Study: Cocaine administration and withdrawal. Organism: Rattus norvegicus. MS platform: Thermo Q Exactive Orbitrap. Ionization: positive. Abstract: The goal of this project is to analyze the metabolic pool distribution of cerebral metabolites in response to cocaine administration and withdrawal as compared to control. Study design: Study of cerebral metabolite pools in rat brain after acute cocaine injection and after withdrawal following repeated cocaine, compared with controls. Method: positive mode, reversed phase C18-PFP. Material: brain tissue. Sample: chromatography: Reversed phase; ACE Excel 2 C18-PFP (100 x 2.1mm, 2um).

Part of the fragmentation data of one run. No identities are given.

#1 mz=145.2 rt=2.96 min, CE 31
85.1(100)
86.2(7)
99.1(3)
103.2(4)
127.1(48)

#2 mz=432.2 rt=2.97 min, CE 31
415.2(100)

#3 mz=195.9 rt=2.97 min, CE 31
150.1(8)
163.9(53)
177.2(16)
178.1(100)

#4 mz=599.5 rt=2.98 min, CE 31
217.1(10)
245.0(16)
341.2(4)
416.2(5)
493.2(7)
528.0(5)
534.1(4)
538.4(18)
546.3(6)
562.5(9)
563.3(7)
568.7(100)
570.1(4)
576.0(4)
580.0(4)
586.1(34)
590.0(16)
590.6(24)

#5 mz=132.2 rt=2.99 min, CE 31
86.1(100)

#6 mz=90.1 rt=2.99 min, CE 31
61.4(7)
62.1(14)
72.1(100)
73.2(5)

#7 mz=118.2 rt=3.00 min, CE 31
72.1(100)

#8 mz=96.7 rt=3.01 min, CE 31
55.2(10)
67.2(46)
68.1(8)
69.1(100)
79.2(87)

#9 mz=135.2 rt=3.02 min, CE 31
89.2(100)

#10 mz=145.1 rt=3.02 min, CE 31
85.1(100)
86.1(6)
99.2(4)
103.2(4)
127.0(52)

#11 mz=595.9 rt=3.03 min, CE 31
217.1(18)
245.2(39)
416.2(14)
528.1(16)
530.2(13)
534.7(29)
535.5(16)
546.2(14)
558.0(20)
562.6(20)
563.6(75)
564.2(100)
568.4(65)
569.0(84)
582.0(24)
582.9(43)
586.1(38)
586.9(83)

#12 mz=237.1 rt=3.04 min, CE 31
178.1(20)
181.2(3)
195.0(100)
196.0(7)
209.1(8)
219.3(5)
220.1(24)

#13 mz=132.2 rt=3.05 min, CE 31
86.1(100)

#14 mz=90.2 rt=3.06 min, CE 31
61.4(7)
62.1(21)
72.1(100)
73.1(5)

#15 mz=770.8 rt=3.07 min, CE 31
452.4(5)
599.9(6)
608.4(21)
609.4(5)
649.6(10)
664.3(7)
693.4(62)
694.5(11)
699.4(8)
717.0(33)
717.7(16)
720.3(14)
721.0(5)
724.2(17)
725.0(6)
726.0(62)
726.7(100)
745.9(7)

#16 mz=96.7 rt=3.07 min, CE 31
55.3(9)
66.8(8)
68.2(11)
69.1(100)
79.1(23)

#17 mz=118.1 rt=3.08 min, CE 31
72.1(100)
100.1(3)

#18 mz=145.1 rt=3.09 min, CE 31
85.1(100)
86.2(6)
99.1(4)
103.1(5)
127.0(54)

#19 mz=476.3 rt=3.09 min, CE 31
459.2(100)

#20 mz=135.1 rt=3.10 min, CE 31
89.1(100)
107.0(4)

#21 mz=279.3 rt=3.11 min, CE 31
84.1(3)
101.1(5)
120.1(10)
141.2(100)
142.2(3)
221.2(8)
222.3(3)
223.3(4)
261.2(16)

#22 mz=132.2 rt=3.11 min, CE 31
86.2(100)

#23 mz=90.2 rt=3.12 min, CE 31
62.0(23)
72.1(100)
73.1(7)

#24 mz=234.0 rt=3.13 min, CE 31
217.1(100)

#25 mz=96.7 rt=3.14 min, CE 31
55.2(31)
67.9(5)
69.2(100)
79.2(56)

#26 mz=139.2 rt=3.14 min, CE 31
81.1(5)
83.2(10)
93.2(3)
95.3(3)
97.2(4)
107.0(16)
111.1(54)
121.1(100)
139.2(64)

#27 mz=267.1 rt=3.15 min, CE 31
207.1(4)
208.1(27)
225.1(100)
249.1(28)
250.0(18)

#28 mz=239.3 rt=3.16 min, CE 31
133.1(15)
163.1(60)
178.1(12)
181.1(11)
182.3(8)
192.1(12)
193.2(15)
194.1(47)
195.0(27)
196.2(11)
206.5(12)
207.2(21)
210.0(18)
211.1(21)
217.1(12)
220.0(36)
221.2(100)
222.2(21)

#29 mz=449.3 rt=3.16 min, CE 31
276.2(21)
311.2(18)
312.2(17)
385.1(16)
402.1(34)
402.9(31)
403.6(18)
406.2(21)
416.8(33)
418.4(25)
420.5(19)
428.8(28)
430.1(55)
431.2(54)
432.1(100)
433.2(32)
434.3(15)
440.0(42)

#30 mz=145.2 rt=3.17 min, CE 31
85.1(100)
86.1(7)
99.1(3)
103.2(4)
126.6(3)
127.2(46)

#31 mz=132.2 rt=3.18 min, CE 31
86.2(100)

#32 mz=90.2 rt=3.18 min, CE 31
61.2(9)
62.1(21)
72.1(100)
73.1(5)

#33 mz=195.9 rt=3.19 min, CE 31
163.9(100)
177.1(6)
178.0(6)

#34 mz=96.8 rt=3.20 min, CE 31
55.1(60)
57.2(8)
67.2(17)
68.2(14)
69.1(100)
79.2(83)

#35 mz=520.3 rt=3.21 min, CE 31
503.2(100)

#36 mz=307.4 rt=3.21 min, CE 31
138.1(40)
151.1(19)
180.3(15)
181.2(25)
182.2(100)
183.2(23)
207.3(21)
208.2(21)
210.2(25)
225.2(25)
226.3(50)
247.2(17)
249.2(75)
250.2(19)
251.2(51)
288.1(18)
290.3(17)
303.3(14)

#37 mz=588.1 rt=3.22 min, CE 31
519.8(3)
529.9(10)
562.8(100)

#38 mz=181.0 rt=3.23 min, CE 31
121.2(3)
132.1(3)
133.1(62)
134.2(100)
135.1(23)
138.2(15)
149.0(82)
152.1(6)
153.2(4)
162.1(12)
163.1(34)
164.1(9)

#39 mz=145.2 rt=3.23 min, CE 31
85.1(100)
86.1(6)
89.1(3)
99.1(3)
103.2(5)
127.1(49)

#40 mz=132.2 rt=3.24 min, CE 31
86.2(100)

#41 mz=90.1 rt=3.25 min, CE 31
61.3(6)
62.1(19)
72.1(100)
73.2(5)

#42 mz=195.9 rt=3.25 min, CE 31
151.1(3)
154.2(4)
163.9(100)
177.1(6)
178.1(8)

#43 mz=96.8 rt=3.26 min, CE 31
55.2(88)
67.1(5)
68.1(9)
69.2(100)
79.2(64)
97.1(11)

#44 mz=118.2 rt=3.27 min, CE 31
72.1(100)
100.1(4)

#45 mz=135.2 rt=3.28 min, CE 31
89.1(100)
107.0(5)

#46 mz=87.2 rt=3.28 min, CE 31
69.1(100)

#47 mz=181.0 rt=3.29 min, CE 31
123.2(3)
132.2(5)
133.2(65)
134.1(100)
135.2(24)
138.1(17)
149.0(78)
152.1(7)
153.1(4)
162.1(19)
163.1(37)
164.2(12)

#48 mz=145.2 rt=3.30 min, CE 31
85.1(100)
86.2(6)
99.1(3)
103.1(5)
127.1(50)

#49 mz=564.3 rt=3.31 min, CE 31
547.2(100)

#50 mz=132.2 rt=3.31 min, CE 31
86.1(100)

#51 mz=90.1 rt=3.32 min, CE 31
57.0(3)
61.3(5)
62.1(18)
72.1(100)
73.1(6)

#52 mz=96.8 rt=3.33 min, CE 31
55.3(20)
67.2(11)
68.1(23)
69.1(100)
79.2(92)

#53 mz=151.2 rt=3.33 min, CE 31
107.2(5)
122.3(3)
123.1(100)
124.2(31)

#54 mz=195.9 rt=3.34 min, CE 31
154.1(3)
163.9(100)
177.1(6)
178.1(6)

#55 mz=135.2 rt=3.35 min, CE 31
89.2(100)
107.0(3)

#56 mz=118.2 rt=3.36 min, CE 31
72.1(100)
100.1(5)

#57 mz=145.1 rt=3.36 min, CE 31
85.1(100)
86.2(6)
99.1(3)
103.1(5)
127.1(50)

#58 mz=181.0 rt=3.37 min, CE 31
132.2(4)
133.2(58)
134.1(100)
135.1(23)
137.2(3)
138.2(14)
149.0(60)
152.1(6)
153.1(4)
162.1(10)
163.1(22)
164.1(7)

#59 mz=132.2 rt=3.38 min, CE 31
86.2(100)

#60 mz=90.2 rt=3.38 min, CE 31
61.6(10)
62.2(11)
72.0(100)
73.2(4)
